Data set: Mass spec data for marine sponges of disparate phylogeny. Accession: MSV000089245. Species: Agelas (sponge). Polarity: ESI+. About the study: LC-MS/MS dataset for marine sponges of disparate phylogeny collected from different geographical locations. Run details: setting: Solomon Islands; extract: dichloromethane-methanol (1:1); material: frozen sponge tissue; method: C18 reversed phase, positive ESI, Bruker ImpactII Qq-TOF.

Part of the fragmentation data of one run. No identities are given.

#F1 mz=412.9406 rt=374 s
128.0707 19
137.0822 6
196.1305 11
215.1007 7
223.8532 6
227.1038 6
229.1195 4
241.1194 6
249.8497 46
251.8473 100
252.8508 5
253.8456 48
260.9982 5
268.8740 8

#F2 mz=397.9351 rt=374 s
121.0634 7
122.0713 11
137.0821 7
175.0980 11
217.1192 38
223.8528 8
229.1198 8
241.1197 13
249.8498 45
251.8476 100
253.8457 48
268.8741 15
270.8721 7
310.8846 12

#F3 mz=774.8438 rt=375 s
199.0975 14
215.1038 10
227.1038 16
229.1194 40
239.1038 49
241.1194 57
256.1305 100
257.1330 15
258.1456 12
273.1571 26
496.9873 10
508.9861 9
772.8417 17
774.8425 31

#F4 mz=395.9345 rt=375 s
122.0714 25
136.0506 11
137.0824 8
153.0772 10
217.1195 26
241.1197 11
244.1306 8
249.8498 53
251.8476 100
253.8457 42
266.8761 9
268.8742 17
273.1575 9
310.8849 9

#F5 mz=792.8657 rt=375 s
122.0715 49
137.0823 47
217.1192 59
229.1198 30
234.1461 26
241.1199 53
244.1308 58
256.1307 56
273.1575 95
290.1841 58
541.0261 21
789.8679 34
790.8668 78
792.8646 100

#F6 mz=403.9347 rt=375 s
136.0507 8
139.0504 30
156.0767 36
179.0566 10
214.0966 9
215.1034 14
227.1039 10
229.1196 8
249.8500 56
251.8477 100
253.8458 40
253.9904 12
256.1307 8
268.8748 11

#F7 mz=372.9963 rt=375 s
148.0870 13
160.0870 27
171.9394 87
173.9371 100
201.1137 9
223.8529 10
243.1351 33
249.8498 43
251.8478 90
253.8458 46
272.1618 16
315.1673 12
355.9839 10
356.9833 11

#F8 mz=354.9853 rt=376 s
148.0867 14
162.1025 19
171.9394 87
173.9373 100
174.9403 13
203.1291 10
223.8523 9
249.8500 34
251.8475 57
253.8460 49
254.8492 10
274.1780 9
291.2039 10
317.1832 12

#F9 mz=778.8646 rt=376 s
122.0716 59
160.0871 26
199.0981 25
201.1136 33
229.1198 53
231.1355 40
239.1043 20
241.1198 97
243.1355 100
256.1308 39
258.1464 23
260.1621 74
776.8658 48
778.8673 73

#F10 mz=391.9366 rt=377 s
122.0713 29
201.1132 13
223.8527 9
231.1353 33
241.1196 13
243.1350 27
249.8497 24
251.8475 100
253.8455 70
256.0037 25
257.0036 17
260.1617 20
268.8742 14
270.8721 10

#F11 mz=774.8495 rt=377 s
122.0713 48
160.0867 21
199.0977 24
201.1135 25
229.1196 48
231.1352 28
239.1040 34
241.1194 100
243.1352 81
256.1306 68
258.1464 26
260.1619 58
508.9903 22
774.8600 29

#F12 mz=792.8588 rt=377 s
122.0712 100
125.0821 31
137.0823 47
156.0767 38
241.1198 31
244.1311 25
245.1146 27
256.1306 28
257.1147 25
273.1570 44
290.1841 25
389.9360 30
790.8562 49
792.8548 82

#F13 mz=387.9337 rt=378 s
121.0635 9
122.0713 22
201.1134 12
231.1352 31
241.1197 15
243.1351 26
249.8496 54
251.8476 100
253.8456 37
255.0040 15
256.0042 27
257.0038 9
260.1618 20
268.8743 14

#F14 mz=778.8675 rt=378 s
122.0713 62
160.0869 25
201.1135 32
229.1195 16
231.1353 33
241.1197 44
243.1351 100
248.1620 19
260.1619 75
277.1885 20
508.9898 15
510.9984 16
776.8698 54
778.8690 82

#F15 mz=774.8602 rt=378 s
122.0714 65
160.0870 25
201.1134 33
229.1194 35
231.1352 31
239.1039 21
241.1195 89
243.1351 100
256.1306 39
258.1462 26
260.1619 77
277.1884 21
508.9892 32
774.8671 29

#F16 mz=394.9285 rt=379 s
120.0556 12
122.0713 34
136.0506 17
137.0581 10
137.0819 11
153.0771 14
223.8530 9
245.1148 13
249.8496 61
251.8475 100
253.8456 45
257.1147 7
262.1412 22
268.8745 8

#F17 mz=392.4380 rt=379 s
122.0712 28
201.1132 13
223.8528 9
231.1351 32
243.1352 26
249.8496 26
251.8474 100
252.8507 7
253.8455 71
256.0042 24
257.0035 20
260.1616 21
268.8742 12
270.8722 10

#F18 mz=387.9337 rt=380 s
121.0635 11
122.0712 21
201.1134 10
231.1351 22
241.1195 12
243.1351 19
249.8496 54
251.8475 100
253.8455 37
255.0034 12
256.0040 20
258.1461 10
260.1617 16
268.8742 12

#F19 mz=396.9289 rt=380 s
120.0558 11
122.0713 13
136.0506 7
137.0582 8
137.0823 9
223.8528 9
245.1146 14
249.8495 50
251.8475 100
253.8456 47
257.1146 13
262.1410 19
268.8742 11
274.1411 8

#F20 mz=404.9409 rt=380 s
121.0634 21
138.0900 10
139.0502 15
156.0767 19
199.0975 9
216.1242 29
223.8527 8
229.1196 8
241.1194 28
249.8497 49
251.8475 100
253.8455 47
258.1462 16
264.0111 10

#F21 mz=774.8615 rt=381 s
122.0713 56
148.0869 91
160.0867 32
215.1038 46
218.1396 37
229.1195 33
241.1195 100
243.1352 59
256.1305 41
258.1460 32
260.1617 66
277.1882 75
508.9887 32
774.8665 40

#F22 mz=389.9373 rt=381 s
122.0714 13
148.0870 18
189.1136 8
201.1135 10
223.8530 10
231.1353 14
243.1354 10
249.8496 51
251.8476 100
253.8456 49
256.0038 8
260.1620 12
277.1884 8
303.1676 10

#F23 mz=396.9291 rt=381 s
120.0557 6
122.0712 9
215.0928 9
223.8526 9
245.1144 16
249.8496 50
251.8476 100
253.8456 48
257.1145 18
262.1411 9
266.8762 8
268.8743 14
270.8722 7
274.1410 10

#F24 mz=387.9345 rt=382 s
122.0711 9
148.0868 16
189.1134 7
201.1132 8
223.8527 9
231.1351 11
241.1194 7
243.1353 8
249.8495 55
251.8474 100
253.8454 35
260.1617 11
277.1883 8
303.1674 10

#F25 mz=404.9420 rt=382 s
121.0634 15
138.0897 8
139.0502 6
156.0766 8
199.0975 7
216.1241 22
223.8526 8
241.1195 20
249.8495 50
251.8475 100
253.8455 46
258.1461 12
264.0107 7
268.8743 7

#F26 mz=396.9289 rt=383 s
122.0714 23
136.0505 11
153.0770 8
215.0928 8
223.8528 9
245.1145 14
249.8495 51
251.8475 100
253.8456 48
257.1145 19
266.8762 8
268.8742 15
270.8723 7
274.1412 10

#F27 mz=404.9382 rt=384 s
121.0633 7
137.0583 6
138.0662 8
216.1243 9
223.8531 8
239.1040 6
241.1196 11
249.8497 53
251.8476 100
252.8506 6
253.8457 47
256.1305 7
258.1461 6
268.8744 8

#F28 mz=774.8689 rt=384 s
148.0867 100
160.0868 24
177.1133 10
201.1134 9
218.1397 28
231.1350 9
243.1351 10
248.1615 16
260.1616 33
277.1880 72
278.1907 8
526.0306 21
528.0288 22
774.8721 26

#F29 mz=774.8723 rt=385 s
84.0560 7
148.0868 100
160.0868 24
177.1134 10
201.1136 9
218.1399 27
231.1355 8
243.1353 8
248.1617 17
260.1617 31
277.1883 69
526.0311 20
528.0289 22
774.8726 26

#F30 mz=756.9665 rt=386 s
213.0885 9
215.0929 22
242.0917 12
242.1150 42
245.1147 37
257.1147 100
258.1170 13
274.1411 92
275.1432 11
286.1415 14
522.9843 9
524.9826 15
754.9683 16
756.9662 48

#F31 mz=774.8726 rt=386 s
84.0561 9
148.0869 100
160.0871 27
177.1135 11
201.1136 10
218.1401 30
231.1354 9
243.1355 9
248.1620 19
260.1621 33
277.1885 74
526.0314 22
528.0295 24
774.8719 25

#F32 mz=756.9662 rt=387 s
213.0882 9
215.0929 20
225.0882 9
242.0916 13
242.1149 37
245.1144 33
257.1144 100
258.1169 12
274.1411 81
275.1440 10
286.1411 14
524.9824 14
754.9681 14
756.9663 47

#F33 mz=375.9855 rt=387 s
102.0553 14
117.0782 3
171.9389 3
173.9368 4
251.8480 5
373.9882 69
375.9850 100

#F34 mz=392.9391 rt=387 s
148.0868 23
189.1133 9
201.1133 8
223.8528 10
225.8506 10
231.1353 8
249.8495 10
251.8475 94
252.8508 10
253.8455 100
254.8485 7
260.1616 10
277.1883 11
303.1675 13

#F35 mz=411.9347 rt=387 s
148.0871 16
201.1133 7
223.8532 7
243.0990 12
243.1356 7
249.8496 44
251.8478 100
253.8456 48
260.1621 9
277.1885 8
303.1679 6
388.9393 12
389.9383 24
390.9376 16

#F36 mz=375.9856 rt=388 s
102.0550 15
117.0782 4
171.9392 3
173.9367 3
251.8478 4
253.8462 3
373.9878 69
375.9850 100

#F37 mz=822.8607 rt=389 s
215.0929 12
242.0908 13
242.1145 31
243.0992 28
245.1138 34
257.1145 100
258.1170 15
274.1410 79
275.1425 11
286.1411 10
292.1514 10
524.9816 15
820.8615 28
822.8588 49

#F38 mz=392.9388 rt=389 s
148.0867 23
189.1131 9
201.1132 8
223.8525 11
225.8505 10
231.1350 8
249.8496 10
251.8474 94
252.8507 10
253.8454 100
254.8485 7
260.1616 10
277.1883 11
303.1674 13

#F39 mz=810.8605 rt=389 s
95.0605 10
125.0824 12
137.0821 100
138.0661 16
138.0849 8
148.0867 8
154.1087 10
155.0926 9
216.0877 11
234.0981 8
276.1569 11
404.9495 11
808.8609 32
810.8589 37

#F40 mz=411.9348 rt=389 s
148.0869 15
201.1134 6
223.8527 7
243.0987 8
243.1350 11
249.8495 41
251.8474 100
253.8454 51
260.1621 9
277.1884 7
303.1676 6
388.9391 10
389.9380 19
390.9374 14

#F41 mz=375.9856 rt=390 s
102.0553 16
117.0783 4
251.8481 4
253.8458 3
373.9880 71
375.9846 100

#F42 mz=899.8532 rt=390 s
120.0556 18
122.0712 38
137.0823 64
243.0544 21
245.0701 65
260.0811 19
262.0967 35
352.1185 25
364.1183 29
381.1448 100
387.9235 19
512.9373 22
897.8546 48
899.8518 74

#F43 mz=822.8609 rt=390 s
148.0871 15
215.0931 13
242.0917 11
242.1146 31
243.0988 20
243.1345 14
245.1145 38
257.1144 100
258.1177 12
274.1413 79
289.1886 22
524.9828 12
820.8610 30
822.8582 47

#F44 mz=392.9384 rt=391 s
148.0869 23
189.1133 9
201.1135 9
223.8529 10
225.8508 10
231.1352 8
249.8497 10
251.8476 93
252.8509 10
253.8456 100
254.8486 7
260.1619 10
277.1885 11
303.1675 14

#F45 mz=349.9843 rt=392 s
136.0872 10
148.0871 55
171.9393 100
173.9375 98
189.1133 15
201.1136 15
223.8527 10
231.1357 14
249.8499 48
251.8476 88
253.8457 46
260.1619 13
277.1891 14
303.1679 26

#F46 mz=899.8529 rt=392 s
120.0559 28
122.0714 29
137.0822 100
243.0551 16
245.0705 86
262.0971 50
352.1191 19
364.1194 23
381.1458 72
387.9240 26
510.9384 17
512.9378 32
897.8547 47
899.8538 70

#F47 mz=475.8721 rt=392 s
102.0552 20
117.0787 6
249.8498 7
251.8477 16
253.8456 8
473.8739 89
475.8718 100

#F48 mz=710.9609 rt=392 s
136.0873 8
255.1361 22
260.1610 9
272.1620 100
273.1641 13
289.1888 91
290.1915 14
443.0946 22
445.0928 16
460.1210 25
461.1246 6
462.1196 19
708.9625 19
710.9613 61

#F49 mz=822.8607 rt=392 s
148.0869 21
242.1147 29
243.0992 16
243.1352 23
245.1147 37
257.1147 100
258.1172 15
260.1618 15
272.1618 16
274.1413 75
289.1888 29
524.9828 15
820.8619 30
822.8610 48

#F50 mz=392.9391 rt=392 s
148.0869 25
189.1134 10
201.1135 8
223.8529 13
225.8508 13
231.1354 8
249.8499 10
251.8477 95
252.8511 10
253.8457 100
254.8490 6
260.1619 9
277.1884 12
303.1677 14

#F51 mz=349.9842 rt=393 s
145.9426 11
148.0872 57
171.9392 100
173.9373 98
189.1138 16
201.1138 15
223.8531 13
231.1358 14
249.8501 51
251.8478 96
253.8461 44
260.1626 16
277.1881 14
303.1679 27

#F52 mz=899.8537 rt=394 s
120.0556 30
122.0713 19
137.0822 100
245.0704 79
262.0971 46
352.1189 16
364.1194 15
381.1455 52
387.9233 29
510.9389 16
512.9376 31
514.9359 14
897.8549 36
899.8530 55

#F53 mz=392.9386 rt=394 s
148.0869 25
177.0882 9
189.1135 10
201.1133 8
223.8527 13
225.8508 12
231.1353 8
249.8498 10
251.8476 95
252.8506 10
253.8456 100
260.1618 8
277.1884 12
303.1677 14

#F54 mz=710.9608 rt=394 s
255.1356 24
260.1617 10
272.1617 100
273.1642 13
289.1887 81
290.1908 12
443.0943 17
445.0916 13
460.1211 21
461.1227 7
462.1181 20
463.1200 6
708.9617 16
710.9615 56

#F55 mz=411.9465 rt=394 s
148.0869 16
189.1136 6
201.1137 7
223.8526 7
243.1354 11
249.8497 42
251.8476 100
253.8456 48
260.1617 11
277.1887 8
303.1677 7
388.9395 9
389.9384 19
390.9373 13

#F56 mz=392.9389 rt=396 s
148.0868 24
177.0881 22
189.1134 10
207.0988 9
223.8526 13
225.8505 13
249.8497 10
251.8475 94
252.8506 10
253.8455 100
260.1617 9
277.1883 12
283.1512 15
303.1675 14

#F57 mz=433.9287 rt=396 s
108.0557 38
123.0667 10
138.0661 4
151.0616 6
166.0612 100
167.0641 8
183.0877 54
249.8497 8
251.8479 14
253.8460 6
431.9297 6
433.9284 14

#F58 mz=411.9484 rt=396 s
148.0868 12
160.0869 6
201.1135 7
223.8531 6
243.1352 11
249.8496 44
251.8475 100
252.8508 6
253.8456 47
260.1620 8
272.1620 5
388.9392 9
389.9383 22
390.9376 14

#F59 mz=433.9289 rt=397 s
108.0558 38
123.0667 19
138.0662 7
151.0614 8
166.0609 100
167.0633 8
183.0877 85
184.0891 6
209.0666 6
249.8496 11
251.8478 23
253.8457 9
431.9303 9
433.9286 20

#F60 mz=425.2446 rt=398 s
126.0552 7
191.0815 9
203.0818 13
229.0964 4
241.0977 7
249.8499 17
251.8482 31
253.8459 21
283.1440 63
284.1476 13
292.8745 6
311.1756 6
341.1860 10
425.2436 100

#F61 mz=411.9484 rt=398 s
148.0869 17
160.0869 6
189.1134 7
201.1131 8
223.8529 8
243.1353 11
249.8498 43
251.8476 100
253.8457 49
260.1619 12
277.1881 7
303.1676 6
389.9384 13
390.9379 9

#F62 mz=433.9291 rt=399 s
108.0558 21
123.0667 28
138.0662 8
151.0615 7
166.0610 52
183.0877 100
184.0905 8
209.0671 7
249.8498 10
251.8479 21
253.8460 9
431.9304 8
433.9284 21

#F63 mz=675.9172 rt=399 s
176.0809 14
188.0817 19
192.0770 13
206.0924 96
218.0926 30
223.1189 68
234.1345 24
235.1190 20
252.1459 42
278.1250 25
423.0782 25
425.0762 31
673.9183 85
675.9167 100

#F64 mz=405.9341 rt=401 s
137.0819 8
138.0663 7
148.0867 5
221.8549 5
223.8528 8
249.8499 61
251.8478 100
252.8510 5
253.8458 44
268.8743 5
330.8902 7
387.9393 6
388.9389 9
403.9539 14

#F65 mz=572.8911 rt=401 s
148.0868 42
160.0868 10
218.1399 9
251.8475 10
260.1618 11
277.1882 25
290.8763 13
292.8738 29
294.8721 12
364.9129 50
366.9108 100
367.9138 11
368.9088 46
528.0294 11

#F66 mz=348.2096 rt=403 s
143.9440 10
148.0872 44
171.9395 100
173.9373 66
189.1137 13
201.1135 14
223.8526 10
249.8499 46
251.8478 81
253.8464 19
260.1616 13
277.1886 13
303.1685 21
348.2097 46

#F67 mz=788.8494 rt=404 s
122.0711 13
189.1134 13
198.0663 11
203.0925 26
215.0924 100
216.0956 11
232.1194 15
243.0986 15
245.1142 17
257.1143 59
274.1411 29
522.9827 19
524.9812 20
788.8470 18

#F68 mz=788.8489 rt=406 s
122.0716 13
189.1132 12
203.0926 25
215.0925 100
232.1192 15
243.0988 21
245.1146 18
257.1144 62
271.1414 16
272.1256 12
274.1412 31
522.9830 18
524.9816 20
788.8444 21

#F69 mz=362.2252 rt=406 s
146.0965 10
200.1432 13
211.9575 7
214.1590 18
215.1661 12
228.1751 4
249.8490 5
251.8471 6
253.8453 3
290.8766 26
332.8864 5
362.2241 100

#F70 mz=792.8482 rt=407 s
122.0714 18
189.1133 15
198.0660 12
203.0928 26
215.0927 100
216.0952 14
232.1192 16
243.0991 11
245.1146 20
257.1145 62
274.1410 34
524.9808 22
790.8473 28
792.8473 43

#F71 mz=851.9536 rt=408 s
270.1456 9
338.1031 27
339.1049 5
350.1030 100
351.1051 18
362.1040 6
366.1214 17
367.1295 74
368.1312 13
379.1295 6
393.1089 12
617.9700 9
849.9534 35
851.9521 34

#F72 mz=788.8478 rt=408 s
122.0711 17
189.1128 16
198.0662 11
203.0926 24
215.0924 100
232.1188 16
243.0984 20
245.1143 20
257.1144 63
271.1411 14
274.1409 35
522.9820 20
524.9808 21
788.8464 20

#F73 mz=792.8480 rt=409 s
122.0713 19
189.1134 14
198.0663 13
203.0927 27
215.0927 100
216.0953 14
232.1196 16
243.0994 10
245.1147 21
257.1147 64
274.1414 34
524.9817 20
790.8487 25
792.8477 40

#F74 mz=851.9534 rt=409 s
242.1148 6
270.1466 8
338.1038 27
350.1031 100
351.1056 18
362.1025 6
366.1210 14
367.1297 73
368.1316 13
379.1299 5
393.1086 14
617.9690 9
849.9545 32
851.9536 35

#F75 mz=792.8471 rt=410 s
122.0713 26
189.1135 15
198.0664 13
203.0929 25
215.0928 100
216.0951 13
232.1194 15
243.0992 17
245.1148 25
257.1147 68
274.1414 36
524.9824 25
790.8488 36
792.8481 56

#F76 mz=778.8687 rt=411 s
148.0869 100
149.0900 10
160.0870 23
177.1135 10
218.1402 27
243.1353 9
248.1621 15
260.1618 32
277.1884 69
278.1914 10
526.0315 9
528.0295 20
776.8714 38
778.8698 61

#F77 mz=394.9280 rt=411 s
129.0610 10
189.1136 11
203.0929 7
215.0928 23
223.8529 10
245.1148 8
249.8499 58
251.8477 100
253.8457 41
257.1148 22
262.9947 7
266.8766 7
268.8744 14
274.1414 14

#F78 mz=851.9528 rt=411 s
148.0871 7
242.1157 6
270.1472 10
338.1031 27
350.1033 100
351.1059 16
362.1039 6
366.1226 15
367.1297 73
368.1328 11
393.1087 13
617.9718 10
849.9570 29
851.9535 31

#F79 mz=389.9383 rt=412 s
122.0715 7
148.0870 22
189.1137 10
201.1137 9
223.8530 10
231.1355 9
243.1354 6
249.8499 51
251.8479 100
252.8513 6
253.8458 50
260.1620 11
277.1888 10
303.1680 12

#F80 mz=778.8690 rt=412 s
148.0870 100
149.0891 9
160.0870 24
177.1136 11
201.1137 9
218.1401 24
241.1201 11
243.1356 10
248.1617 17
260.1626 27
277.1884 67
528.0301 19
776.8706 40
778.8698 56

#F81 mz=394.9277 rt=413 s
129.0606 8
189.1138 10
203.0930 7
215.0928 20
223.8532 9
245.1146 8
249.8498 55
251.8477 100
253.8457 41
257.1151 21
262.9948 6
266.8764 7
268.8746 14
274.1415 13

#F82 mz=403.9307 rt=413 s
138.0663 9
223.8530 8
229.1196 8
242.0915 7
249.8504 49
251.8480 100
252.8510 6
253.8461 47
257.1158 9
268.8745 7
270.0021 6
274.1417 7
330.8905 7
401.9558 6

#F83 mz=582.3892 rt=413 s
122.0718 12
137.0832 14
201.0884 12
249.8504 47
251.8481 100
253.8459 43
266.8768 9
268.8756 13
270.8730 9
447.4569 14
448.4559 20
449.4577 14
580.3879 12
582.3899 34

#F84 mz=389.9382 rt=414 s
122.0716 7
148.0869 20
189.1137 9
201.1137 8
221.8550 6
223.8530 10
231.1353 8
249.8498 47
251.8476 100
252.8510 5
253.8456 47
260.1621 9
277.1885 8
303.1677 11

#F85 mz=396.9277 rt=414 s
129.0612 7
189.1133 10
215.0930 17
223.8524 10
245.1146 7
249.8500 50
251.8479 100
253.8457 48
257.1149 19
262.9941 7
266.8773 6
268.8746 12
270.8728 6
274.1413 13

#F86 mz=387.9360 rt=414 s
122.0713 6
148.0869 17
189.1134 8
201.1136 7
223.8528 9
227.1040 6
231.1354 7
249.8497 56
251.8477 100
252.8510 5
253.8457 38
260.1621 8
277.1886 8
303.1679 11

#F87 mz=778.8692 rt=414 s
148.0870 100
160.0871 27
218.1401 24
227.1042 24
239.1040 41
242.1040 18
248.1623 17
256.1301 34
260.1618 30
273.1574 30
277.1885 70
528.0294 22
776.8610 40
778.8685 60

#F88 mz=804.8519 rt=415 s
227.1037 35
239.1041 20
254.1151 34
256.1309 13
257.1148 54
271.1414 100
272.1442 16
286.1416 32
303.1677 41
305.1835 14
521.9830 16
554.0100 14
802.8527 39
804.8514 64

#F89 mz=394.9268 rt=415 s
129.0611 7
189.1133 9
203.0928 6
215.0926 17
223.8525 9
245.1141 7
249.8499 55
251.8477 100
253.8458 47
257.1148 16
262.9944 7
266.8766 8
268.8746 13
274.1412 11

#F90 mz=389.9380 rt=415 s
122.0714 7
148.0870 19
189.1135 8
201.1135 8
223.8529 10
227.1041 10
231.1354 8
249.8498 47
251.8477 100
252.8511 5
253.8458 50
260.1622 8
277.1889 7
303.1681 10

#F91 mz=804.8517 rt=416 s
227.1040 33
239.1041 17
254.1149 36
256.1307 13
257.1149 54
271.1413 100
272.1441 16
286.1411 33
303.1681 41
305.1835 13
521.9822 16
554.0106 14
802.8530 35
804.8511 60
